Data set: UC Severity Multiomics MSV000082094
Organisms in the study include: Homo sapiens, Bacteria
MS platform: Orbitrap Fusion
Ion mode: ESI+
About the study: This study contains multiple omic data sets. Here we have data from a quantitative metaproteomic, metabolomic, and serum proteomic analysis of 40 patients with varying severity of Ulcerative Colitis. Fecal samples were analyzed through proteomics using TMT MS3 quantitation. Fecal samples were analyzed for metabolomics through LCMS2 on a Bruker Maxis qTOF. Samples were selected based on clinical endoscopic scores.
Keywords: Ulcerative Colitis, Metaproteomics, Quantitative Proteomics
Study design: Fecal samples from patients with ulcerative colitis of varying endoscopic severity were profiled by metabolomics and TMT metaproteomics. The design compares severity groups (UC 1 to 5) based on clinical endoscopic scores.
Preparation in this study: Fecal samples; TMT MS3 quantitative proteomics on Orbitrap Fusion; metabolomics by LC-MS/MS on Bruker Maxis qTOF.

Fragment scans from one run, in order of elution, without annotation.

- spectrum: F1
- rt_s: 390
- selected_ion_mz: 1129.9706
|M/Z|norm. int.|
|-----|-----|
|111.095|60|
|119.135|53|
|145.119|42|
|155.130|85|
|163.175|37|
|173.149|47|
|187.166|55|
|191.165|87|
|199.179|44|
|205.190|63|
|217.249|79|
|235.229|37|
|332.272|42|
|370.278|36|
|425.347|53|
|456.312|36|
|492.498|48|
|510.531|60|
|528.544|93|
|550.535|72|
|570.637|40|
|576.523|40|
|584.419|144|
|585.397|43|
|599.595|43|
|602.424|999|
|603.420|450|
|603.554|39|
|603.606|60|
|604.420|327|
|604.672|60|
|605.424|148|
END

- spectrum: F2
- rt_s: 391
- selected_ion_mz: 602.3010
|M/Z|norm. int.|
|-----|-----|
|89.079|60|
|133.112|114|
|266.129|95|
|276.110|83|
|278.129|828|
|279.134|329|
|280.130|217|
|292.150|282|
|294.129|92|
|392.198|345|
|393.203|104|
|394.213|999|
|395.218|342|
|396.213|356|
|397.207|68|
|410.213|817|
|411.217|368|
|412.223|690|
|413.231|155|
|414.229|169|
|422.250|63|
|426.190|64|
|438.213|727|
|439.219|251|
|440.212|295|
|440.274|69|
|441.217|78|
|456.225|399|
|457.231|127|
|458.223|79|
|458.251|72|
|472.210|441|
|473.215|122|
|474.206|122|
|584.286|185|
|602.298|66|
END

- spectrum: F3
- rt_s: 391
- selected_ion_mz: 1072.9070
|M/Z|norm. int.|
|-----|-----|
|133.110|28|
|155.100|31|
|205.149|48|
|340.342|22|
|492.414|253|
|493.412|87|
|510.424|234|
|511.428|72|
|512.422|26|
|526.431|63|
|528.440|844|
|529.445|275|
|530.451|86|
|543.470|27|
|545.417|22|
|545.463|21|
|546.469|37|
|547.481|27|
|548.409|324|
|549.396|39|
|550.427|999|
|551.434|88|
END

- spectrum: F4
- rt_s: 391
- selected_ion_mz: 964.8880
|M/Z|norm. int.|
|-----|-----|
|133.112|62|
|155.099|139|
|163.103|62|
|174.111|67|
|221.183|66|
|235.167|66|
|292.188|55|
|337.334|75|
|339.332|61|
|418.382|87|
|433.427|91|
|436.381|99|
|437.275|64|
|438.324|63|
|439.297|81|
|439.372|252|
|441.356|66|
|469.356|103|
|492.224|57|
|492.415|775|
|493.409|369|
|494.414|185|
|508.410|69|
|510.431|614|
|511.427|148|
|512.415|63|
|522.449|58|
|527.426|102|
|528.438|999|
|529.444|456|
|530.452|74|
|550.429|123|
|572.402|69|
|586.575|58|
|777.928|65|
|916.734|69|
END

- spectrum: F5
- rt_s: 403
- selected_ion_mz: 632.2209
|M/Z|norm. int.|
|-----|-----|
|117.072|105|
|132.099|33|
|145.065|150|
|147.081|44|
|166.090|28|
|175.079|30|
|177.033|24|
|177.091|999|
|178.094|116|
|179.106|158|
|180.109|43|
|184.122|23|
|189.098|40|
|190.098|90|
|197.162|23|
|234.970|22|
|267.119|23|
|278.069|96|
|292.085|190|
|293.090|42|
|294.084|104|
|303.173|22|
|318.104|26|
|426.127|40|
|428.135|41|
|429.128|22|
|430.139|21|
|455.139|26|
|468.170|399|
|469.174|106|
|470.168|138|
|471.159|35|
|486.165|28|
|614.202|44|
|615.230|22|
|616.211|27|
END

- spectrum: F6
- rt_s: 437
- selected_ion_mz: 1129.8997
|M/Z|norm. int.|
|-----|-----|
|341.281|79|
|359.291|999|
|360.295|276|
|361.298|32|
|735.591|56|
|736.594|32|
|753.601|101|
|754.604|52|
END

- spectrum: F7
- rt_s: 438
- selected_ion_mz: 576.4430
|M/Z|norm. int.|
|-----|-----|
|95.081|52|
|135.120|62|
|142.136|45|
|149.132|98|
|153.088|45|
|163.039|46|
|163.150|70|
|167.113|70|
|169.120|56|
|177.128|48|
|177.164|91|
|192.185|63|
|195.139|115|
|199.094|49|
|201.117|48|
|205.157|58|
|209.118|44|
|209.151|78|
|217.194|68|
|223.160|61|
|245.221|65|
|260.150|52|
|263.194|119|
|277.219|46|
|283.198|52|
|301.138|82|
|323.273|72|
|339.268|65|
|341.280|129|
|359.292|804|
|360.297|271|
|361.287|66|
|381.273|201|
|399.282|999|
|400.288|197|
|410.185|45|
END

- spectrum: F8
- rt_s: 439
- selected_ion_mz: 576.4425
|M/Z|norm. int.|
|-----|-----|
|123.035|41|
|123.118|64|
|135.119|52|
|149.092|41|
|149.129|97|
|163.145|94|
|175.145|37|
|177.165|45|
|181.080|43|
|189.168|55|
|195.136|131|
|205.084|56|
|206.158|37|
|209.150|58|
|217.192|49|
|223.167|83|
|235.166|40|
|241.191|43|
|249.189|47|
|250.184|91|
|279.155|58|
|297.127|56|
|301.135|187|
|302.136|75|
|323.268|103|
|340.121|65|
|341.279|108|
|342.285|57|
|359.290|697|
|360.287|103|
|361.292|43|
|381.277|116|
|382.268|65|
|399.286|999|
|400.282|326|
|574.351|37|
END

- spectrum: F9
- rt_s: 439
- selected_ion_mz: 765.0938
|M/Z|norm. int.|
|-----|-----|
|126.021|26|
|135.115|21|
|137.129|22|
|177.162|34|
|191.179|24|
|195.137|51|
|223.166|29|
|231.212|29|
|249.185|41|
|341.282|121|
|342.285|23|
|359.292|918|
|360.295|267|
|361.298|34|
|381.275|245|
|382.279|67|
|383.288|36|
|390.268|43|
|399.284|999|
|400.288|276|
|401.288|54|
|576.445|26|
END

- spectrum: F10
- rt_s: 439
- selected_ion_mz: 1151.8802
|M/Z|norm. int.|
|-----|-----|
|399.282|999|
|400.286|314|
|401.288|45|
|587.425|40|
|587.930|25|
|775.580|302|
|776.578|121|
|777.584|38|
END

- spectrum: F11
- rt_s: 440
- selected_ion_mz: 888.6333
|M/Z|norm. int.|
|-----|-----|
|323.272|49|
|341.283|164|
|342.285|40|
|494.324|999|
|495.327|322|
|496.333|67|
|512.336|619|
|513.339|153|
|514.343|55|
END

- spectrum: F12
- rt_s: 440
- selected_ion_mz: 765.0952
|M/Z|norm. int.|
|-----|-----|
|115.073|53|
|123.039|89|
|126.018|63|
|137.135|68|
|157.081|60|
|170.113|57|
|177.162|91|
|184.072|296|
|195.138|64|
|223.173|83|
|233.196|58|
|235.167|123|
|261.153|56|
|278.141|61|
|323.273|70|
|341.283|104|
|357.276|105|
|358.277|110|
|359.293|999|
|360.297|372|
|361.297|80|
|371.286|52|
|375.290|67|
|381.275|541|
|386.229|53|
|390.266|200|
|391.281|156|
|397.189|54|
|398.175|70|
|399.287|979|
|400.257|57|
|400.294|451|
|441.250|91|
|446.220|53|
|488.315|59|
|736.589|91|
END

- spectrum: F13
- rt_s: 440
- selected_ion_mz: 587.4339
|M/Z|norm. int.|
|-----|-----|
|180.101|255|
|301.153|999|
|303.169|470|
|304.172|21|
|307.221|25|
|309.129|28|
|399.287|45|
|422.160|41|
|424.164|26|
|466.231|215|
|467.226|25|
END

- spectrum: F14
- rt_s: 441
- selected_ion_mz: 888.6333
|M/Z|norm. int.|
|-----|-----|
|323.269|43|
|341.281|130|
|342.289|34|
|494.325|999|
|495.328|357|
|496.334|72|
|512.336|539|
|513.340|188|
|514.346|41|
END

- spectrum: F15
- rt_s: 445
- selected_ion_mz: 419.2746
|M/Z|norm. int.|
|-----|-----|
|95.088|81|
|107.085|77|
|121.062|56|
|124.045|56|
|124.084|64|
|136.037|162|
|136.074|185|
|137.060|62|
|138.064|56|
|153.095|65|
|154.050|128|
|159.123|50|
|161.131|95|
|171.057|62|
|177.094|49|
|197.077|67|
|198.128|62|
|256.204|57|
|270.117|50|
|275.198|50|
|293.134|113|
|319.187|52|
|333.165|66|
|377.224|71|
|419.271|999|
END

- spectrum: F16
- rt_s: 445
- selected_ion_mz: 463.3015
|M/Z|norm. int.|
|-----|-----|
|89.036|60|
|92.017|58|
|109.067|69|
|138.026|81|
|145.102|58|
|165.092|129|
|166.095|51|
|186.083|60|
|191.103|84|
|207.097|73|
|215.090|56|
|251.180|51|
|253.116|52|
|287.023|50|
|399.233|61|
|419.248|56|
|463.302|999|
END

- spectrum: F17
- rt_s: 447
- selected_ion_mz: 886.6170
|M/Z|norm. int.|
|-----|-----|
|131.067|53|
|137.095|44|
|147.078|44|
|154.051|62|
|177.123|50|
|195.057|44|
|247.091|47|
|303.172|42|
|315.179|55|
|323.268|41|
|341.284|131|
|410.214|38|
|425.223|40|
|427.182|44|
|439.232|52|
|451.260|53|
|455.261|83|
|462.269|322|
|464.256|41|
|470.200|39|
|477.368|51|
|492.322|95|
|494.326|999|
|495.330|216|
|496.326|89|
|498.298|66|
|510.324|89|
|512.336|359|
|513.227|52|
|513.320|46|
|556.289|48|
|562.334|47|
|590.320|42|
|662.310|44|
|836.545|115|
|854.543|48|
END

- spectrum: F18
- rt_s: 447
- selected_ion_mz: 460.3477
|M/Z|norm. int.|
|-----|-----|
|109.105|66|
|113.101|22|
|121.100|31|
|131.088|55|
|133.103|33|
|137.094|107|
|138.065|25|
|147.089|21|
|165.090|999|
|166.093|131|
|167.093|39|
|181.080|43|
|185.130|21|
|186.081|26|
|203.142|24|
|247.209|24|
|258.153|23|
|342.261|31|
END

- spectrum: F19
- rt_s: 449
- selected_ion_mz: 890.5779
|M/Z|norm. int.|
|-----|-----|
|97.067|80|
|126.018|60|
|135.111|74|
|147.114|70|
|197.155|87|
|199.145|55|
|277.074|82|
|323.275|77|
|329.155|62|
|330.105|72|
|337.258|155|
|339.275|64|
|346.272|81|
|357.280|86|
|380.297|56|
|383.234|62|
|397.214|149|
|399.344|63|
|454.235|63|
|462.266|999|
|463.269|267|
|464.204|73|
|464.272|83|
|480.270|164|
|487.197|57|
|494.322|243|
|495.328|213|
|503.161|78|
|512.330|119|
|513.338|85|
|529.349|66|
|566.318|59|
|569.302|82|
|836.569|81|
|848.286|71|
|872.601|75|
END

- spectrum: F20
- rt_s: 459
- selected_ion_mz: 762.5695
|M/Z|norm. int.|
|-----|-----|
|137.057|36|
|147.113|25|
|184.072|118|
|185.072|21|
|213.167|20|
|251.132|25|
|309.257|240|
|310.261|83|
|337.251|75|
|355.262|999|
|356.262|245|
|357.268|24|
|373.271|711|
|374.275|232|
|375.285|23|
|387.194|24|
|391.286|21|
|395.253|490|
|396.251|25|
END

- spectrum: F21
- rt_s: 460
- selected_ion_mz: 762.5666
|M/Z|norm. int.|
|-----|-----|
|147.117|23|
|184.069|172|
|215.182|32|
|251.188|21|
|253.184|23|
|309.255|178|
|310.260|53|
|337.251|73|
|355.261|811|
|356.262|205|
|357.268|47|
|373.271|999|
|374.274|304|
|375.280|68|
|387.199|24|
|389.264|37|
|390.304|23|
|391.236|22|
|391.281|40|
|392.211|22|
|393.179|43|
|393.253|30|
|395.254|380|
|396.255|33|
|397.258|21|
|409.233|20|
END

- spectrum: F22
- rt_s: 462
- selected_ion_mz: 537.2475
|M/Z|norm. int.|
|-----|-----|
|95.085|48|
|101.058|68|
|104.106|84|
|109.100|60|
|139.080|48|
|173.138|44|
|184.071|104|
|195.097|81|
|209.150|51|
|221.125|43|
|223.093|42|
|229.193|46|
|237.074|46|
|237.110|64|
|237.157|51|
|239.092|55|
|239.127|42|
|249.106|45|
|251.087|78|
|251.204|58|
|259.238|44|
|293.126|61|
|307.143|63|
|309.119|54|
|321.239|153|
|365.182|47|
|366.197|58|
|391.264|46|
|464.211|61|
|465.213|66|
|478.245|55|
|503.290|42|
|521.286|87|
|522.200|42|
|535.339|46|
|537.248|999|
END

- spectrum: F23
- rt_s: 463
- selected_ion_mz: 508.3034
|M/Z|norm. int.|
|-----|-----|
|91.055|132|
|93.069|196|
|95.086|234|
|107.087|210|
|133.099|198|
|136.036|247|
|145.098|219|
|147.116|200|
|149.131|124|
|154.048|169|
|159.118|170|
|161.132|288|
|175.143|124|
|193.123|136|
|199.146|240|
|201.166|310|
|205.155|117|
|209.128|125|
|213.159|178|
|215.178|930|
|216.181|251|
|221.161|159|
|227.179|125|
|229.158|184|
|231.172|123|
|247.165|168|
|261.179|175|
|267.155|126|
|273.183|175|
|309.254|999|
|310.265|238|
|319.248|303|
|321.240|190|
|337.253|237|
|355.263|450|
|356.268|225|
END

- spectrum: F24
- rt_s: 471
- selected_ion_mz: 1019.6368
|M/Z|norm. int.|
|-----|-----|
|99.078|32|
|140.118|23|
|159.062|25|
|177.128|21|
|222.120|24|
|229.164|28|
|297.127|31|
|321.256|26|
|339.269|47|
|377.273|21|
|410.197|25|
|441.351|25|
|471.221|25|
|492.310|999|
|493.316|369|
|494.316|75|
|509.306|28|
|510.322|581|
|511.323|180|
|512.289|33|
|512.336|32|
|513.311|37|
|513.389|32|
|515.268|26|
|518.258|25|
|521.354|24|
|625.343|24|
|646.355|39|
END

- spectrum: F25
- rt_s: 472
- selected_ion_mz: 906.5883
|M/Z|norm. int.|
|-----|-----|
|101.057|30|
|125.094|20|
|250.100|20|
|293.276|20|
|304.186|29|
|325.160|29|
|350.173|25|
|369.195|28|
|383.176|25|
|403.173|22|
|455.208|24|
|467.306|25|
|492.319|44|
|493.319|25|
|527.317|20|
|531.358|24|
|532.306|999|
|533.239|31|
|533.307|291|
|534.300|142|
|535.314|41|
|546.000|20|
|555.269|20|
|585.285|25|
END

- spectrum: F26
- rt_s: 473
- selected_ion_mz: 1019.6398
|M/Z|norm. int.|
|-----|-----|
|154.050|27|
|155.112|27|
|169.124|42|
|175.147|29|
|187.144|50|
|203.181|35|
|236.087|28|
|244.129|31|
|244.164|27|
|277.225|30|
|339.270|77|
|341.267|29|
|362.223|30|
|419.301|28|
|492.309|999|
|493.312|344|
|508.295|29|
|510.322|638|
|511.331|137|
|532.313|34|
|554.278|29|
|555.351|28|
|568.374|30|
END

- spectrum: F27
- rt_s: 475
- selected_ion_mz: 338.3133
|M/Z|norm. int.|
|-----|-----|
|109.064|54|
|111.040|37|
|117.032|60|
|152.059|41|
|239.171|37|
|252.234|37|
|254.280|43|
|266.284|36|
|268.295|999|
|269.297|123|
|270.316|53|
|279.153|44|
|338.313|274|
END

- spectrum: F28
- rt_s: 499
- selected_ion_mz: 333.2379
|M/Z|norm. int.|
|-----|-----|
|91.055|22|
|95.090|25|
|136.110|24|
|137.102|32|
|150.090|83|
|152.105|69|
|165.090|25|
|194.081|56|
|195.087|174|
|224.127|999|
END

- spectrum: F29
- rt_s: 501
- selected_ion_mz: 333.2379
|M/Z|norm. int.|
|-----|-----|
|93.074|48|
|94.043|41|
|95.083|70|
|108.084|42|
|109.103|84|
|121.066|37|
|123.079|45|
|145.105|78|
|148.071|54|
|150.092|40|
|151.104|39|
|152.107|111|
|169.050|47|
|178.122|61|
|182.113|39|
|194.085|40|
|195.083|102|
|210.904|42|
|224.127|999|
END

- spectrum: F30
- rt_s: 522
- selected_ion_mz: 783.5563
|M/Z|norm. int.|
|-----|-----|
|81.069|27|
|109.067|22|
|115.075|27|
|121.063|29|
|138.063|29|
|181.080|41|
|184.070|23|
|195.062|26|
|198.107|25|
|230.114|28|
|234.121|27|
|251.122|26|
|260.148|22|
|298.276|25|
|310.171|22|
|322.161|22|
|327.123|22|
|333.178|24|
|337.155|30|
|339.265|23|
|348.202|30|
|355.260|102|
|357.279|62|
|374.266|35|
|375.274|28|
|387.194|38|
|392.277|999|
|393.276|113|
|394.277|37|
|395.200|30|
|405.224|24|
|409.185|27|
|486.322|23|
|524.510|30|
|525.245|42|
|543.256|31|
END

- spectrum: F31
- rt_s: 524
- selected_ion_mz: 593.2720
|M/Z|norm. int.|
|-----|-----|
|115.073|28|
|123.040|39|
|153.073|37|
|179.127|31|
|193.082|57|
|220.109|28|
|221.088|34|
|237.101|28|
|241.099|42|
|251.122|33|
|262.135|32|
|279.118|343|
|280.131|81|
|281.101|46|
|281.135|115|
|283.114|53|
|283.150|42|
|297.216|32|
|310.082|31|
|322.185|29|
|335.226|30|
|335.257|105|
|343.166|34|
|345.153|28|
|407.236|32|
|462.229|42|
|530.328|33|
|533.250|163|
|534.251|55|
|543.405|28|
|561.255|31|
|590.349|36|
|591.253|43|
|591.361|60|
|591.439|30|
|593.270|999|
END

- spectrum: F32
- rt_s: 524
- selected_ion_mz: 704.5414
|M/Z|norm. int.|
|-----|-----|
|91.056|44|
|111.080|31|
|113.062|32|
|133.102|36|
|136.039|44|
|169.099|32|
|178.063|32|
|179.109|37|
|181.081|35|
|184.073|327|
|193.089|33|
|197.070|49|
|211.105|32|
|213.128|41|
|237.103|88|
|269.150|35|
|281.244|45|
|299.255|46|
|301.262|32|
|309.124|52|
|309.164|38|
|327.004|34|
|329.152|56|
|335.251|91|
|336.266|43|
|351.134|32|
|361.137|34|
|364.166|35|
|374.263|42|
|390.264|35|
|392.275|999|
|393.150|31|
|393.201|40|
|393.282|262|
|445.331|43|
|463.328|31|
END

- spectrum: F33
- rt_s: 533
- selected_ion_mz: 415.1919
|M/Z|norm. int.|
|-----|-----|
|81.064|61|
|108.041|136|
|109.097|52|
|111.041|60|
|123.116|52|
|125.137|52|
|134.020|96|
|136.038|999|
|139.073|84|
|149.019|56|
|149.059|120|
|150.058|67|
|152.033|200|
|154.049|134|
|160.074|55|
|164.032|73|
|180.027|134|
|195.098|49|
|204.067|120|
|216.134|53|
|218.077|75|
|220.090|71|
|223.093|71|
|236.092|49|
|250.096|55|
|255.118|67|
|260.127|55|
|265.252|71|
|267.111|66|
|279.104|60|
|288.152|53|
|302.125|54|
|306.163|55|
|348.221|80|
|400.277|74|
|413.193|56|
END

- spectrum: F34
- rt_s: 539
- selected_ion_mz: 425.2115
|M/Z|norm. int.|
|-----|-----|
|123.081|65|
|131.050|53|
|149.021|52|
|153.045|53|
|165.086|72|
|173.152|53|
|181.084|166|
|189.080|56|
|191.070|57|
|193.076|60|
|205.081|103|
|209.083|65|
|217.158|57|
|233.111|61|
|237.104|74|
|263.161|89|
|295.152|70|
|335.211|57|
|423.201|50|
|423.333|999|
END

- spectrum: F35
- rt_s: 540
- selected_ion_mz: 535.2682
|M/Z|norm. int.|
|-----|-----|
|109.066|104|
|123.044|121|
|123.115|73|
|137.056|42|
|137.097|116|
|139.109|51|
|153.051|46|
|164.007|44|
|179.136|46|
|181.082|84|
|187.151|50|
|193.078|54|
|202.146|45|
|210.073|47|
|233.103|54|
|247.131|49|
|251.089|58|
|253.103|69|
|254.134|62|
|255.119|48|
|265.097|45|
|279.104|55|
|293.133|50|
|295.140|51|
|307.104|73|
|367.120|50|
|435.253|104|
|435.304|44|
|448.244|45|
|461.275|53|
|496.292|58|
|507.271|130|
|508.269|112|
|514.482|49|
|533.407|45|
|535.267|999|
END

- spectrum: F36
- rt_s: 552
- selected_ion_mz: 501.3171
|M/Z|norm. int.|
|-----|-----|
|115.056|63|
|115.076|80|
|119.087|55|
|121.066|57|
|126.076|55|
|133.095|64|
|137.058|221|
|149.058|63|
|163.115|58|
|165.053|65|
|165.093|59|
|175.147|67|
|178.085|88|
|181.082|153|
|193.081|61|
|195.135|73|
|197.077|167|
|253.143|58|
|278.173|68|
|295.153|73|
|305.166|57|
|354.174|74|
|373.152|61|
|499.361|72|
|501.315|999|
END

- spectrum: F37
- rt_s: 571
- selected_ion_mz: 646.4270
|M/Z|norm. int.|
|-----|-----|
|104.076|50|
|111.079|47|
|123.041|69|
|136.044|57|
|137.058|66|
|138.064|70|
|179.062|63|
|183.064|166|
|196.128|47|
|199.159|56|
|209.068|51|
|221.110|51|
|223.094|135|
|234.145|163|
|262.137|68|
|263.152|49|
|264.206|51|
|280.157|290|
|281.156|78|
|283.144|47|
|289.100|48|
|289.172|57|
|309.130|83|
|325.162|62|
|328.168|50|
|349.304|51|
|362.154|84|
|367.170|49|
|369.195|48|
|375.248|65|
|422.172|63|
|474.274|97|
|534.301|224|
|586.406|145|
|644.409|76|
|646.427|999|
END

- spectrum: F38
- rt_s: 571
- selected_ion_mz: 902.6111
|M/Z|norm. int.|
|-----|-----|
|117.091|46|
|164.082|64|
|213.110|51|
|222.115|78|
|225.109|52|
|239.119|60|
|243.238|54|
|265.100|57|
|299.130|54|
|320.011|54|
|339.267|141|
|355.210|55|
|355.257|49|
|358.284|80|
|421.277|54|
|425.217|62|
|485.261|49|
|489.219|51|
|491.238|50|
|492.307|999|
|493.313|220|
|494.303|97|
|511.310|88|
|518.257|54|
|528.325|72|
|536.366|53|
|538.250|56|
|548.408|54|
|560.394|111|
|629.424|55|
|631.466|52|
|848.627|57|
|849.582|75|
|866.582|136|
|884.599|78|
|902.602|51|
END

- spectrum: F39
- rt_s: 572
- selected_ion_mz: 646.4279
|M/Z|norm. int.|
|-----|-----|
|125.019|62|
|132.100|117|
|169.084|65|
|171.103|65|
|179.062|63|
|179.102|84|
|193.079|74|
|195.105|95|
|216.098|77|
|234.145|296|
|237.098|89|
|241.104|108|
|255.057|70|
|261.146|65|
|262.140|203|
|278.144|75|
|280.148|210|
|285.146|62|
|293.171|87|
|295.114|75|
|305.133|114|
|309.165|67|
|317.180|89|
|323.145|89|
|325.156|94|
|329.151|230|
|333.228|100|
|357.150|89|
|391.197|87|
|392.312|67|
|445.375|71|
|474.282|148|
|534.300|139|
|586.402|280|
|644.421|107|
|646.424|999|
END

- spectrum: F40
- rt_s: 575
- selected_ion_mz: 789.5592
|M/Z|norm. int.|
|-----|-----|
|97.104|55|
|112.085|45|
|124.038|55|
|125.092|53|
|137.019|48|
|149.134|51|
|179.102|48|
|181.083|102|
|184.074|999|
|185.072|44|
|195.098|49|
|197.081|50|
|207.099|45|
|211.092|46|
|213.116|46|
|222.084|44|
|253.106|49|
|269.105|52|
|281.138|46|
|305.203|51|
|307.189|54|
|311.145|55|
|324.139|51|
|358.277|111|
|360.174|48|
|363.192|51|
|413.170|48|
|415.276|47|
|416.201|48|
|460.432|48|
|461.242|60|
|494.406|49|
|529.276|55|
|563.366|47|
|785.579|45|
|789.564|867|
END
